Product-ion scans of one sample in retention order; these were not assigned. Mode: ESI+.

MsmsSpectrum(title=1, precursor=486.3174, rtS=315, ions={
    107.0868: 4,
    131.0847: 5,
    144.0920: 3,
    147.1190: 7,
    161.1337: 5,
    171.1188: 5,
    182.0855: 4,
    188.1505: 4,
    199.1509: 4,
    204.1843: 3,
    214.1751: 6,
    239.1768: 3,
    241.1898: 4,
    242.2045: 4,
    247.2057: 4,
    253.1986: 4,
    341.2833: 4,
    356.2085: 4,
    365.3162: 6,
    367.3382: 3,
    383.3359: 8,
    397.2737: 11,
    403.3460: 5,
    465.2989: 5,
    466.2881: 5,
    468.3077: 11,
    484.2924: 4,
    486.3177: 100
})

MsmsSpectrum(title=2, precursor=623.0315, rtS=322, ions={
    287.9461: 4,
    289.9433: 6,
    329.9585: 4,
    331.9535: 11,
    351.9595: 8,
    373.9625: 4,
    393.9709: 17,
    413.9783: 11,
    415.9733: 12,
    455.9874: 19,
    457.9857: 5,
    475.9946: 18,
    477.9887: 33,
    478.9899: 7,
    540.0065: 93,
    541.0078: 11,
    558.0162: 33,
    623.0314: 100
})

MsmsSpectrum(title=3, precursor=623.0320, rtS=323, ions={
    125.9896: 3,
    289.9436: 6,
    290.9282: 4,
    291.9387: 4,
    331.9547: 10,
    333.9485: 3,
    349.9606: 4,
    351.9586: 8,
    353.9551: 6,
    373.9617: 4,
    393.9704: 21,
    395.9678: 4,
    413.9764: 14,
    415.9731: 13,
    455.9873: 21,
    457.9843: 7,
    475.9943: 20,
    477.9896: 36,
    478.9891: 4,
    540.0059: 100,
    541.0091: 13,
    558.0167: 29,
    559.0236: 4,
    623.0317: 96
})

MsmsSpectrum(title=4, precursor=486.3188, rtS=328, ions={
    95.0487: 1,
    176.0666: 1,
    201.0741: 1,
    255.2096: 1,
    259.0812: 1,
    369.0495: 1,
    389.1856: 1,
    412.2744: 1,
    413.3030: 1,
    484.3049: 20,
    486.3190: 100
})

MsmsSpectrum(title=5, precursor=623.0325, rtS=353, ions={
    287.9475: 4,
    289.9428: 6,
    290.9262: 5,
    311.9465: 4,
    329.9586: 4,
    331.9544: 11,
    333.9478: 4,
    351.9600: 8,
    352.9435: 4,
    353.9562: 5,
    373.9644: 4,
    393.9704: 20,
    395.9657: 4,
    413.9764: 12,
    415.9704: 13,
    455.9874: 20,
    457.9814: 7,
    475.9934: 22,
    477.9904: 40,
    478.9883: 4,
    540.0068: 100,
    541.0080: 10,
    558.0156: 31,
    559.0210: 4,
    623.0323: 94
})

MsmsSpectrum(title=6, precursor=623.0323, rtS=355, ions={
    269.9351: 4,
    287.9488: 4,
    289.9427: 7,
    290.9276: 4,
    291.9367: 5,
    331.9537: 13,
    351.9596: 9,
    353.9574: 5,
    393.9705: 23,
    395.9677: 5,
    413.9753: 13,
    415.9715: 14,
    455.9868: 22,
    457.9837: 6,
    475.9934: 25,
    477.9893: 40,
    478.9857: 5,
    540.0060: 100,
    541.0073: 12,
    558.0176: 31,
    623.0315: 99
})

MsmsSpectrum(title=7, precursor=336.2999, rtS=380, ions={
    113.0611: 1,
    126.0646: 5,
    139.0758: 14,
    140.0810: 2,
    153.0858: 2,
    213.9554: 1,
    241.2779: 1,
    264.2656: 2,
    266.2825: 4,
    267.2906: 2,
    308.3032: 6,
    320.8654: 1,
    334.2808: 1,
    336.3014: 100
})

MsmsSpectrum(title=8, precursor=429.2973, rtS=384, ions={
    149.1275: 1,
    324.3258: 7,
    325.3352: 2,
    429.2975: 100
})

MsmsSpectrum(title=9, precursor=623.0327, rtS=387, ions={
    204.9740: 3,
    287.9460: 5,
    289.9435: 7,
    311.9457: 3,
    331.9546: 10,
    351.9597: 8,
    353.9557: 4,
    393.9704: 20,
    395.9644: 5,
    413.9763: 14,
    415.9724: 13,
    455.9866: 17,
    457.9826: 7,
    475.9927: 24,
    477.9892: 40,
    478.9851: 4,
    540.0063: 100,
    541.0090: 11,
    558.0157: 28,
    559.0181: 4,
    623.0313: 97
})

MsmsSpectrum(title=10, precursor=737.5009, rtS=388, ions={
    184.0714: 10,
    251.0789: 4,
    494.2870: 7,
    590.5596: 4,
    737.5017: 100
})

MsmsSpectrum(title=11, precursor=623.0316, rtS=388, ions={
    287.9462: 4,
    289.9445: 5,
    291.9406: 4,
    331.9558: 9,
    351.9595: 7,
    393.9704: 21,
    413.9758: 12,
    415.9734: 14,
    455.9880: 19,
    457.9822: 6,
    475.9947: 21,
    477.9886: 35,
    478.9884: 4,
    540.0054: 100,
    541.0110: 12,
    558.0165: 32,
    559.0220: 5,
    623.0319: 98
})

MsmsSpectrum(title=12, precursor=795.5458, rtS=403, ions={
    133.0748: 3,
    137.1323: 4,
    184.0729: 12,
    185.0696: 3,
    212.0053: 3,
    222.1375: 3,
    347.3041: 2,
    476.7809: 3,
    727.9380: 2,
    729.9350: 6,
    795.5417: 100
})

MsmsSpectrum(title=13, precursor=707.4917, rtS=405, ions={
    118.0852: 1,
    133.0898: 1,
    184.0751: 3,
    218.0993: 1,
    402.2702: 1,
    478.3333: 1,
    579.9785: 1,
    707.4897: 100
})

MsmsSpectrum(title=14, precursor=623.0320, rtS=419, ions={
    125.9916: 4,
    248.9799: 4,
    289.9428: 6,
    331.9531: 11,
    349.9641: 3,
    351.9610: 8,
    353.9539: 4,
    393.9694: 22,
    395.9674: 4,
    413.9762: 14,
    415.9713: 14,
    455.9841: 17,
    457.9813: 7,
    475.9934: 22,
    477.9900: 35,
    478.9909: 5,
    540.0053: 100,
    541.0080: 11,
    558.0173: 34,
    559.0195: 5,
    623.0320: 94
})

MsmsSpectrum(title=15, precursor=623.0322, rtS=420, ions={
    287.9450: 4,
    289.9439: 7,
    290.9291: 5,
    291.9390: 5,
    329.9588: 5,
    331.9554: 11,
    351.9609: 9,
    353.9561: 4,
    373.9659: 5,
    393.9706: 22,
    395.9689: 5,
    413.9771: 15,
    415.9712: 14,
    455.9883: 20,
    457.9827: 6,
    475.9937: 22,
    477.9897: 42,
    478.9918: 5,
    540.0065: 100,
    541.0097: 13,
    558.0159: 32,
    559.0207: 4,
    623.0316: 89
})

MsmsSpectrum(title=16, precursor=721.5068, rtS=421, ions={
    108.0833: 2,
    133.0842: 2,
    151.0714: 2,
    162.1017: 2,
    184.0741: 10,
    242.1640: 2,
    264.0782: 2,
    366.1626: 2,
    721.5080: 100
})

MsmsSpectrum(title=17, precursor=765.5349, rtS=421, ions={
    115.0757: 3,
    166.9854: 4,
    184.0730: 18,
    696.0063: 4,
    765.5317: 100
})

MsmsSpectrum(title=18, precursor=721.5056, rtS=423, ions={
    107.9705: 4,
    184.0720: 30,
    223.0626: 5,
    318.8009: 4,
    721.5038: 100
})

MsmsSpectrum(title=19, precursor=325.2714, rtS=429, ions={
    159.1197: 5,
    251.0455: 5,
    325.2705: 100
})

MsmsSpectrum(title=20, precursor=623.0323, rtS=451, ions={
    269.9362: 5,
    287.9491: 4,
    289.9432: 7,
    290.9268: 4,
    291.9393: 4,
    329.9565: 4,
    331.9540: 12,
    351.9598: 9,
    353.9567: 4,
    373.9622: 5,
    393.9704: 23,
    395.9627: 4,
    413.9767: 12,
    415.9724: 15,
    455.9866: 19,
    457.9839: 6,
    475.9933: 22,
    477.9893: 43,
    478.9830: 4,
    540.0054: 96,
    541.0086: 14,
    558.0170: 32,
    559.0193: 4,
    623.0326: 100
})

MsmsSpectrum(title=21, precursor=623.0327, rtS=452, ions={
    269.9370: 4,
    289.9420: 6,
    290.9254: 4,
    291.9390: 4,
    331.9541: 12,
    333.9494: 4,
    351.9620: 10,
    353.9570: 4,
    393.9706: 25,
    395.9667: 4,
    413.9772: 14,
    415.9724: 13,
    455.9886: 17,
    457.9821: 5,
    475.9933: 22,
    477.9891: 35,
    478.9890: 5,
    540.0060: 98,
    541.0092: 12,
    558.0173: 34,
    559.0234: 5,
    623.0316: 100
})

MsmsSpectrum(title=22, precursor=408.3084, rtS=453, ions={
    95.0382: 7,
    108.0420: 5,
    122.0562: 9,
    123.0692: 5,
    136.0733: 6,
    150.0868: 8,
    164.1027: 14,
    178.1195: 36,
    184.0695: 8,
    192.1367: 23,
    206.1511: 10,
    207.1622: 7,
    220.1700: 11,
    221.1768: 5,
    248.1685: 13,
    250.1778: 100,
    251.1782: 11,
    264.2690: 6,
    266.1735: 23,
    267.1843: 8,
    339.2205: 5,
    406.2933: 7
})

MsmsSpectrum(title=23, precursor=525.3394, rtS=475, ions={
    96.0916: 4,
    105.0717: 5,
    133.0872: 4,
    165.1071: 5,
    184.0743: 20,
    185.0868: 6,
    247.1978: 5,
    286.2976: 5,
    297.2599: 4,
    337.2689: 4,
    341.2995: 13,
    393.2372: 4,
    467.2861: 7,
    522.5989: 14,
    525.3333: 100
})

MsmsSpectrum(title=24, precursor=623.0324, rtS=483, ions={
    269.9363: 4,
    287.9482: 5,
    289.9428: 6,
    290.9304: 5,
    291.9388: 5,
    331.9549: 12,
    351.9581: 9,
    352.9461: 4,
    353.9524: 4,
    373.9632: 4,
    393.9708: 21,
    395.9642: 4,
    413.9775: 13,
    415.9726: 13,
    455.9875: 20,
    457.9841: 7,
    475.9934: 21,
    477.9890: 41,
    478.9879: 5,
    540.0064: 100,
    541.0105: 13,
    558.0163: 39,
    623.0318: 96
})

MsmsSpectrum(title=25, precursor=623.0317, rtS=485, ions={
    269.9377: 4,
    289.9425: 6,
    291.9408: 4,
    331.9550: 13,
    351.9590: 7,
    353.9543: 6,
    373.9663: 4,
    391.9766: 4,
    393.9702: 24,
    395.9654: 4,
    411.9807: 5,
    413.9775: 15,
    415.9760: 12,
    455.9878: 20,
    457.9857: 5,
    475.9958: 21,
    477.9889: 39,
    478.9878: 4,
    540.0063: 96,
    541.0086: 11,
    558.0165: 33,
    559.0173: 4,
    623.0327: 100
})

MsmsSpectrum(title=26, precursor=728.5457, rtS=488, ions={
    98.9851: 7,
    145.0999: 8,
    158.0804: 18,
    159.0826: 6,
    171.1218: 6,
    184.0732: 53,
    199.1458: 18,
    209.1323: 14,
    211.1493: 16,
    213.1625: 12,
    225.1644: 13,
    227.1401: 46,
    227.1790: 8,
    228.1489: 8,
    229.1612: 8,
    237.1629: 9,
    241.1593: 6,
    249.1893: 6,
    293.2231: 6,
    303.1845: 7,
    304.1868: 6,
    319.2438: 34,
    320.2408: 19,
    337.2516: 84,
    338.2514: 10,
    412.2849: 100,
    413.2895: 38,
    414.2997: 10
})

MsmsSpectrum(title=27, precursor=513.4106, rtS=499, ions={
    107.0939: 6,
    256.2683: 22,
    283.2630: 11,
    468.8644: 4,
    495.5704: 4,
    511.2738: 4,
    513.4120: 100
})

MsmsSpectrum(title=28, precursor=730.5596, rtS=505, ions={
    121.1004: 6,
    158.0823: 13,
    159.1186: 6,
    160.1172: 5,
    184.0722: 59,
    185.0747: 5,
    199.1549: 6,
    209.1334: 19,
    211.1463: 5,
    213.1625: 10,
    215.1757: 6,
    225.1603: 5,
    227.1410: 23,
    227.1787: 8,
    304.1889: 7,
    309.2614: 5,
    319.2417: 48,
    320.2465: 9,
    321.2458: 6,
    337.2512: 66,
    338.2570: 19,
    339.2642: 7,
    412.2822: 100,
    413.2850: 25,
    414.2961: 13,
    430.3001: 5,
    454.2912: 47,
    455.2940: 6
})

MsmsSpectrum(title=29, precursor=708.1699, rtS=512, ions={
    147.0679: 5,
    151.1458: 7,
    184.0714: 27,
    200.2037: 6,
    223.0685: 7,
    225.0569: 13,
    227.0420: 7,
    247.8392: 6,
    287.0088: 6,
    299.0699: 6,
    301.0674: 5,
    302.0571: 5,
    304.0105: 6,
    309.2578: 7,
    337.2502: 8,
    355.2577: 13,
    357.0650: 23,
    358.0639: 18,
    359.0275: 11,
    360.0410: 15,
    361.0294: 17,
    376.0841: 6,
    412.2828: 9,
    430.2889: 7,
    431.3133: 5,
    441.3141: 6,
    706.5310: 5,
    708.1672: 100
})

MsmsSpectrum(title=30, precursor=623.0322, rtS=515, ions={
    245.9373: 3,
    269.9368: 4,
    287.9486: 4,
    289.9432: 6,
    290.9289: 4,
    291.9391: 4,
    331.9546: 12,
    351.9599: 7,
    353.9540: 5,
    373.9627: 4,
    393.9706: 21,
    395.9656: 4,
    413.9766: 14,
    415.9726: 13,
    455.9878: 20,
    457.9833: 5,
    475.9926: 22,
    477.9894: 36,
    478.9824: 4,
    540.0064: 100,
    541.0095: 10,
    558.0172: 31,
    623.0321: 87
})

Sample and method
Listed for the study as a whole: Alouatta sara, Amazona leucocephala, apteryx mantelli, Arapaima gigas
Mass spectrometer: maXis
Order: primates
Material: gall bladder
Extract: methanol (100%)
Method: positive ESI, C18, maXis qTOF
Study: BileAcid - AnimalExtracts 88 positive
